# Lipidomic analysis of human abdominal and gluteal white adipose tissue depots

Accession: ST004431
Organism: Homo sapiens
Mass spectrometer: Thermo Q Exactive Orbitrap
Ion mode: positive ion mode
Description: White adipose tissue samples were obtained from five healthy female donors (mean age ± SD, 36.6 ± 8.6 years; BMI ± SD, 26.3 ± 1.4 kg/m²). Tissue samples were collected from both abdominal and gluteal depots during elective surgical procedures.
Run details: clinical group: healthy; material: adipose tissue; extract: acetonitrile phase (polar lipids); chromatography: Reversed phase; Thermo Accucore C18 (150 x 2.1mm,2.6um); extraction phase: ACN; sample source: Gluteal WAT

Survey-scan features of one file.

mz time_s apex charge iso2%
267.121 1909 5.7e4 - -
610.542 1909 5.4e4 - -
311.127 1909 5.3e4 - -
682.807 1911 2.9e5 - -
892.797 1911 1.7e5 1 -
867.785 1911 1.0e5 - -
319.225 1911 7.2e4 - -
835.772 1911 6.7e4 - -
502.412 1911 6.7e4 - -
325.200 1911 6.4e4 - -
531.409 1911 5.8e4 - -
633.808 1911 5.8e4 - -
267.232 1911 5.7e4 - -
415.274 1914 3.2e5 - -
618.350 1914 2.3e5 - -
426.219 1914 8.7e4 - -
335.221 1914 7.9e4 - -
475.416 1914 7.3e4 - -
573.852 1917 2.3e5 - -
954.758 1917 1.2e5 - -
279.181 1917 9.0e4 - -
557.446 1917 8.7e4 - -
352.985 1917 7.9e4 - -
312.363 1919 6.1e5 - -
616.817 1919 2.3e5 - -
558.511 1919 6.8e4 - -
283.153 1919 6.4e4 - -
306.243 1919 6.2e4 - -
362.226 1919 5.9e4 - -
750.795 1922 2.5e5 - -
385.236 1922 1.5e5 - -
888.767 1922 1.4e5 - -
293.174 1922 1.0e5 - -
371.885 1922 6.1e4 - -
675.416 1922 6.1e4 - -
654.859 1922 5.6e4 - -
818.783 1925 1.9e5 - -
311.257 1925 1.1e5 - -
891.786 1925 9.7e4 - -
532.900 1925 6.9e4 - -
687.203 1925 6.8e4 - -
516.392 1925 6.7e4 - -
601.525 1925 6.3e4 - -
341.268 1925 5.5e4 - -
546.833 1927 4.1e5 - -
349.061 1927 2.5e5 - -
328.358 1927 2.3e5 - -
291.254 1927 2.0e5 - -
420.969 1927 1.0e5 - -
522.386 1927 9.7e4 - -
956.755 1927 8.4e4 - -
849.775 1927 8.3e4 - -
283.227 1927 7.5e4 - -
894.812 1927 6.9e4 - -
295.213 1927 6.8e4 - -
765.839 1927 6.3e4 - -
325.238 1927 5.8e4 - -
309.205 1930 2.1e5 - -
752.792 1930 1.6e5 - -
284.994 1930 1.6e5 - -
905.760 1930 7.3e4 - -
270.316 1930 6.5e4 - -
356.389 1930 6.5e4 - -
353.902 1930 6.2e4 - -
760.905 1930 5.5e4 - -
385.155 1933 1.8e5 - -
313.366 1933 1.5e5 - -
337.236 1933 1.0e5 - -
660.292 1933 7.0e4 - -
481.285 1933 6.1e4 - -
559.518 1933 5.4e4 - -
584.475 1935 1.7e5 - -
401.218 1935 1.5e5 - -
556.944 1935 1.1e5 - -
665.462 1935 7.8e4 - -
286.908 1935 7.7e4 - -
336.239 1935 7.0e4 - -
271.116 1935 6.2e4 - -
1024.743 1935 5.8e4 - -
886.769 1938 1.4e5 - -
439.873 1938 1.1e5 - -
353.231 1938 7.5e4 - -
808.753 1938 6.2e4 - -
255.196 1938 5.8e4 - -
478.845 1940 4.0e5 - -
354.895 1940 3.7e5 - -
284.911 1940 2.1e5 - -
450.897 1940 1.1e5 - -
672.779 1940 1.0e5 - -
570.438 1940 9.7e4 - -
267.158 1940 8.9e4 - -
586.872 1940 7.2e4 - -
683.603 1940 7.1e4 - -
377.327 1943 1.1e5 - -
546.916 1943 7.7e4 - -
409.273 1943 7.2e4 - -
532.386 1943 5.5e4 - -
904.763 1943 5.2e4 - -
614.820 1946 3.3e5 - -
299.147 1946 8.9e4 - -
459.303 1946 8.7e4 - -
1022.745 1946 8.3e4 - -
698.594 1946 6.3e4 - -
641.839 1948 2.1e5 - -
281.174 1948 1.4e5 - -
820.780 1948 1.3e5 - -
829.813 1948 1.0e5 - -
657.587 1948 7.3e4 - -
418.350 1948 6.6e4 - -
659.515 1948 5.3e4 - -
348.991 1951 2.1e5 - -
709.826 1951 1.9e5 - -
311.930 1951 1.8e5 - -
777.814 1951 1.5e5 - -
845.801 1951 1.2e5 - -
981.776 1951 8.0e4 - -
427.246 1951 7.4e4 - -
259.133 1954 5.3e5 - -
340.358 1954 2.0e5 - -
273.262 1954 1.3e5 - -
913.788 1954 1.0e5 - -
371.327 1954 8.6e4 - -
515.893 1956 6.2e5 - -
451.231 1956 6.1e5 1 -
583.880 1956 5.5e5 - -
896.798 1956 5.2e5 - -
651.868 1956 5.1e5 - -
299.111 1956 4.6e5 - -
365.106 1956 4.6e5 - -
799.831 1956 4.4e5 - -
964.785 1956 4.3e5 - -
379.917 1956 4.1e5 - -
719.855 1956 4.1e5 - -
787.842 1956 3.8e5 - -
833.825 1956 3.8e5 - -
867.819 1956 3.6e5 - -
901.813 1956 3.6e5 - -
332.332 1956 3.4e5 - -
1032.773 1956 3.3e5 - -
855.829 1956 3.3e5 - -
542.929 1956 3.3e5 - -
365.278 1956 3.1e5 - -
765.838 1956 3.1e5 - -
343.296 1956 3.1e5 - -
384.208 1956 3.0e5 - -
935.808 1956 2.8e5 - -
731.844 1956 2.8e5 - -
923.817 1956 2.7e5 - -
610.916 1956 2.6e5 - -
1100.760 1956 2.5e5 - -
830.809 1956 2.4e5 - -
746.891 1956 2.2e5 - -
697.850 1956 2.1e5 - -
417.346 1956 2.1e5 - -
1059.792 1956 1.9e5 - -
1168.747 1956 1.8e5 - -
814.877 1956 1.8e5 - -
294.241 1956 1.7e5 - -
898.797 1956 1.6e5 - -
651.336 1956 1.6e5 - -
342.374 1956 1.5e5 - -
966.784 1956 1.4e5 - -
479.263 1956 1.4e5 - -
1127.779 1956 1.3e5 - -
289.178 1956 1.0e5 - -
623.305 1956 1.0e5 - -
291.195 1956 9.4e4 - -
1034.772 1956 8.4e4 - -
317.194 1956 7.1e4 - -
460.925 1959 6.5e5 - -
1008.809 1959 6.1e5 - -
650.851 1959 5.8e5 - -
474.941 1959 4.4e5 - -
771.354 1959 4.4e5 - -
596.900 1959 4.2e5 - -
786.826 1959 4.1e5 - -
805.347 1959 4.1e5 - -
528.913 1959 4.0e5 - -
664.887 1959 3.8e5 - -
732.875 1959 3.7e5 - -
351.100 1959 3.7e5 1 -
854.814 1959 3.1e5 - -
392.938 1959 3.1e5 - -
1144.785 1959 3.0e5 - -
880.820 1959 3.0e5 2 -
703.366 1959 2.9e5 - -
812.833 1959 2.9e5 2 -
990.789 1959 2.8e5 1 -
778.840 1959 2.6e5 2 -
922.801 1959 2.6e5 - -
406.953 1959 2.5e5 - -
255.979 1959 2.4e5 - -
847.333 1959 2.3e5 - -
259.152 1959 2.3e5 - -
800.863 1959 2.2e5 - -
678.904 1959 2.2e5 - -
310.913 1959 2.1e5 - -
304.155 1959 2.1e5 - -
744.845 1959 2.0e5 - -
868.853 1959 2.0e5 - -
257.137 1959 1.9e5 - -
600.886 1959 1.8e5 - -
284.332 1959 1.8e5 - -
459.941 1959 1.8e5 - -
317.116 1959 1.6e5 - -
261.111 1959 1.6e5 - -
1016.796 1959 1.5e5 - -
271.189 1959 1.4e5 - -
983.307 1959 1.3e5 - -
315.178 1959 1.3e5 - -
261.131 1959 1.2e5 - -
457.276 1959 1.0e5 - -
331.210 1959 9.6e4 - -
305.158 1959 9.6e4 - -
808.327 1959 8.1e4 - -
301.163 1959 6.9e4 - -
708.822 1962 5.9e5 - -
272.945 1962 5.4e5 - -
776.809 1962 4.9e5 - -
718.839 1962 4.9e5 - -
844.796 1962 4.7e5 - -
912.784 1962 3.9e5 - -
408.921 1962 3.5e5 - -
980.771 1962 2.7e5 - -
340.932 1962 2.6e5 - -
399.179 1962 2.5e5 - -
739.836 1962 2.3e5 - -
1048.759 1962 2.2e5 - -
807.823 1962 1.9e5 - -
773.830 1962 1.9e5 - -
1116.746 1962 1.3e5 - -
748.858 1962 1.3e5 - -
257.163 1962 1.1e5 - -
977.792 1962 9.0e4 - -
476.908 1964 2.7e5 - -
258.111 1964 7.1e4 - -
544.896 1967 2.1e5 - -
612.883 1967 1.8e5 - -
680.870 1967 1.4e5 - -
816.845 1967 1.2e5 - -
292.172 1967 9.6e4 - -
314.098 1967 8.6e4 - -
760.587 1967 5.9e4 - -
252.124 1967 5.6e4 - -
918.741 1967 5.3e4 - -
786.603 1967 4.7e4 - -
738.831 1967 4.5e4 - -
670.845 1967 3.8e4 - -
254.140 1970 1.2e5 - -
646.790 1970 1.1e5 - -
714.780 1970 9.1e4 - -
252.160 1970 8.1e4 - -
686.828 1970 8.1e4 - -
782.768 1970 7.8e4 - -
850.753 1970 6.2e4 - -
310.183 1970 3.7e4 - -
358.855 1970 3.4e4 - -
341.934 1970 2.8e4 - -
442.828 1972 2.3e5 - -
374.840 1972 2.1e5 - -
510.816 1972 1.6e5 - -
578.804 1972 1.4e5 - -
482.865 1972 1.3e5 - -
550.853 1972 1.2e5 - -
618.841 1972 9.8e4 - -
628.861 1972 7.1e4 - -
754.815 1972 6.8e4 - -
822.802 1972 5.8e4 - -
696.848 1972 5.7e4 - -
682.232 1972 5.6e4 - -
652.749 1972 5.3e4 - -
638.406 1972 4.6e4 - -
620.395 1972 4.1e4 - -
584.761 1972 4.0e4 - -
638.206 1972 3.9e4 - -
760.770 1972 3.7e4 - -
735.264 1972 3.6e4 - -
699.842 1972 3.5e4 - -
647.212 1972 3.5e4 - -
453.862 1972 3.3e4 - -
385.874 1972 3.3e4 - -
317.887 1972 2.8e4 - -
486.380 1972 2.6e4 - -
306.853 1975 3.4e5 - -
346.890 1975 1.6e5 - -
414.878 1975 1.6e5 - -
492.886 1975 1.3e5 - -
560.873 1975 1.1e5 - -
634.818 1975 9.2e4 - -
448.785 1975 8.6e4 - -
488.822 1975 6.4e4 - -
516.773 1975 5.6e4 - -
556.810 1975 5.5e4 - -
673.428 1975 5.1e4 - -
586.376 1975 5.1e4 - -
622.897 1975 4.7e4 - -
624.797 1975 4.6e4 - -
630.402 1975 4.6e4 - -
322.827 1975 4.5e4 - -
593.379 1975 4.4e4 3 -
770.793 1975 4.3e4 - -
645.077 1975 4.1e4 - -
692.785 1975 3.9e4 - -
664.824 1975 3.7e4 - -
726.459 1975 3.5e4 - -
458.802 1975 3.5e4 - -
691.038 1975 3.2e4 - -
652.247 1975 3.1e4 - -
308.848 1975 3.0e4 - -
390.814 1975 2.9e4 - -
673.628 1975 2.7e4 - -
284.871 1978 2.4e5 - -
498.843 1978 1.5e5 - -
404.821 1978 1.1e5 - -
566.830 1978 1.1e5 - -
426.803 1978 9.0e4 - -
420.835 1978 7.3e4 - -
572.787 1978 6.9e4 - -
608.221 1978 5.3e4 - -
640.774 1978 5.1e4 - -
708.762 1978 3.8e4 - -
682.433 1978 3.6e4 - -
656.017 1978 3.6e4 - -
700.043 1978 3.5e4 - -
680.811 1978 3.5e4 - -
348.887 1978 3.2e4 - -
460.870 1978 3.2e4 - -
601.218 1978 3.0e4 - -
674.855 1978 3.0e4 - -
690.833 1978 3.0e4 - -
494.778 1978 2.8e4 - -
744.070 1978 2.7e4 - -
686.767 1978 2.6e4 - -
514.817 1978 2.3e4 - -
286.867 1978 2.2e4 - -
571.700 1978 2.1e4 - -
262.889 1981 1.9e5 - -
278.902 1981 1.6e5 - -
352.846 1981 1.1e5 - -
382.838 1981 9.6e4 - -
504.799 1981 8.5e4 - -
470.892 1981 7.5e4 - -
538.879 1981 5.9e4 - -
330.864 1981 5.0e4 - -
593.546 1981 4.0e4 - -
618.780 1981 3.9e4 - -
578.743 1981 3.7e4 - -
606.867 1981 3.6e4 - -
578.871 1981 3.5e4 - -
404.808 1981 3.2e4 - -
615.559 1981 3.0e4 - -
528.858 1981 3.0e4 - -
596.845 1981 2.9e4 - -
524.773 1981 2.9e4 - -
300.845 1981 2.8e4 - -
386.926 1981 2.8e4 - -
502.790 1981 2.8e4 - -
446.829 1981 2.7e4 - -
280.899 1981 2.6e4 - -
504.392 1981 2.5e4 - -
584.699 1981 2.4e4 - -
318.939 1981 2.3e4 - -
779.291 1981 2.3e4 - -
430.855 1983 2.0e5 - -
436.811 1983 1.2e5 - -
544.836 1983 6.2e4 - -
612.823 1983 5.0e4 - -
270.972 1983 5.0e4 - -
637.572 1983 4.8e4 3 -
601.051 1983 4.7e4 - -
482.806 1983 4.7e4 - -
510.756 1983 4.2e4 - -
615.726 1983 3.8e4 - -
630.234 1983 3.6e4 - -
717.453 1983 3.5e4 - -
696.788 1983 2.9e4 - -
717.654 1983 2.7e4 - -
622.730 1983 2.7e4 - -
708.849 1983 2.7e4 - -
294.215 1983 1.9e4 - -
402.904 1986 1.1e5 - -
476.849 1986 8.2e4 - -
408.861 1986 7.6e4 - -
420.785 1986 7.2e4 - -
566.770 1986 4.9e4 - -
414.818 1986 4.4e4 - -
586.208 1986 3.8e4 - -
540.735 1986 3.3e4 - -
634.758 1986 3.2e4 - -
420.902 1986 3.2e4 - -
440.872 1986 2.8e4 - -
659.585 1986 2.8e4 - -
488.774 1986 2.3e4 - -
572.727 1986 2.1e4 - -
453.801 1986 1.9e4 - -
726.259 1989 3.5e4 - -
400.930 1989 3.5e4 - -
322.934 1989 2.9e4 - -
518.752 1989 2.6e4 - -
702.745 1989 2.5e4 - -
